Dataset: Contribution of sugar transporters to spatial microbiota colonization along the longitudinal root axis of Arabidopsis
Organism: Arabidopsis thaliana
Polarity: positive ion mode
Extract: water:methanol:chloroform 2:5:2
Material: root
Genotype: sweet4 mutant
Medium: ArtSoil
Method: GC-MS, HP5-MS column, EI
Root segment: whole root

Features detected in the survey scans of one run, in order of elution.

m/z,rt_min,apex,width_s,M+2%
116.0,7.93,4.6e3,2,-
108.0,7.93,4.2e3,2,-
143.0,7.93,3.9e3,2,-
63.0,7.93,3.4e3,2,-
132.0,7.93,5.7e3,2,-
215.1,7.94,9.2e3,1,-
83.1,7.94,4.0e3,2,-
370.1,7.96,4.3e3,1,-
369.1,7.96,1.0e4,2,-
207.0,7.96,4.5e3,2,-
265.0,7.96,3.1e3,2,-
371.1,7.96,2.8e3,1,-
117.0,7.97,1.0e4,2,-
156.0,7.98,9.1e3,2,-
71.1,7.98,1.2e4,2,-
85.1,7.98,8.6e3,2,-
70.1,7.98,6.1e3,2,-
141.1,7.98,3.4e3,2,-
99.1,7.98,2.9e3,2,-
86.0,7.99,2.6e3,2,-
128.0,7.99,2.2e3,2,-
100.0,7.99,5.8e3,2,-
101.0,7.99,2.4e3,2,-
169.0,8.03,1.5e4,1,9
193.1,8.04,6.1e3,2,-
87.0,8.04,2.8e3,2,-
133.0,8.05,1.1e4,2,-
105.0,8.05,5.1e3,2,-
169.0,8.08,1.8e4,2,9
228.0,8.09,2.3e3,2,-
227.1,8.09,7.1e3,2,-
217.0,8.10,3.7e3,2,-
211.0,8.10,1.6e4,1,12
255.0,8.10,5.5e3,1,10
270.0,8.10,2.8e3,1,-
111.0,8.13,2.3e3,2,-
180.0,8.15,5.7e3,1,-
379.1,8.15,3.7e3,1,-
207.0,8.16,9.9e3,2,14
265.0,8.16,8.1e3,2,28
249.0,8.16,4.7e3,2,-
149.0,8.18,1.7e4,3,-
146.1,8.18,1.2e4,2,-
74.0,8.18,9.9e3,2,-
87.0,8.18,6.3e3,2,-
132.0,8.18,6.2e3,2,-
133.0,8.18,5.3e3,3,-
99.0,8.18,1.8e4,2,-
100.0,8.18,7.4e3,2,-
186.0,8.18,5.5e3,2,-
204.1,8.18,4.3e3,2,-
135.0,8.18,3.7e3,3,-
114.0,8.18,2.5e3,2,-
157.0,8.18,2.3e3,2,-
101.0,8.18,2.3e3,2,-
174.1,8.19,1.2e4,2,-
155.0,8.19,2.9e3,2,-
86.0,8.19,2.4e3,3,-
221.0,8.22,3.1e3,2,16
144.0,8.25,3.3e3,1,-
248.0,8.26,6.3e3,2,12
106.0,8.27,1.6e4,2,-
191.1,8.28,6.5e3,2,-
89.0,8.28,3.5e3,3,-
103.0,8.28,1.3e4,2,-
101.0,8.28,8.8e3,2,-
88.0,8.28,3.7e3,2,-
145.0,8.28,3.4e3,2,-
95.0,8.28,3.1e3,2,-
100.1,8.28,5.7e3,4,-
205.1,8.28,2.8e3,1,-
61.0,8.28,2.4e3,2,-
98.1,8.32,3.4e3,2,-
228.1,8.32,9.3e3,1,6
194.0,8.33,4.8e3,2,-
227.0,8.33,3.3e3,1,-
336.0,8.33,1.3e4,1,9
241.0,8.33,6.7e3,1,-
242.1,8.33,6.0e3,2,-
211.0,8.33,3.5e3,1,10
113.1,8.36,3.7e3,3,-
217.0,8.37,5.8e3,1,12
91.0,8.42,1.9e4,2,-
65.1,8.42,1.4e4,2,-
66.0,8.42,1.2e4,2,-
80.0,8.42,1.1e4,2,-
115.1,8.42,1.1e4,2,-
119.1,8.42,1.0e4,2,-
105.0,8.42,8.3e3,2,-
64.1,8.42,6.5e3,2,-
159.1,8.42,6.2e3,3,-
128.0,8.42,6.1e3,2,-
145.1,8.42,4.6e3,2,-
113.1,8.44,4.6e3,2,-
100.0,8.44,4.0e3,2,-
133.0,8.45,6.6e3,4,-
103.0,8.45,6.3e3,3,-
144.0,8.45,5.3e3,2,-
146.1,8.45,5.2e3,2,-
219.1,8.45,3.9e3,1,19
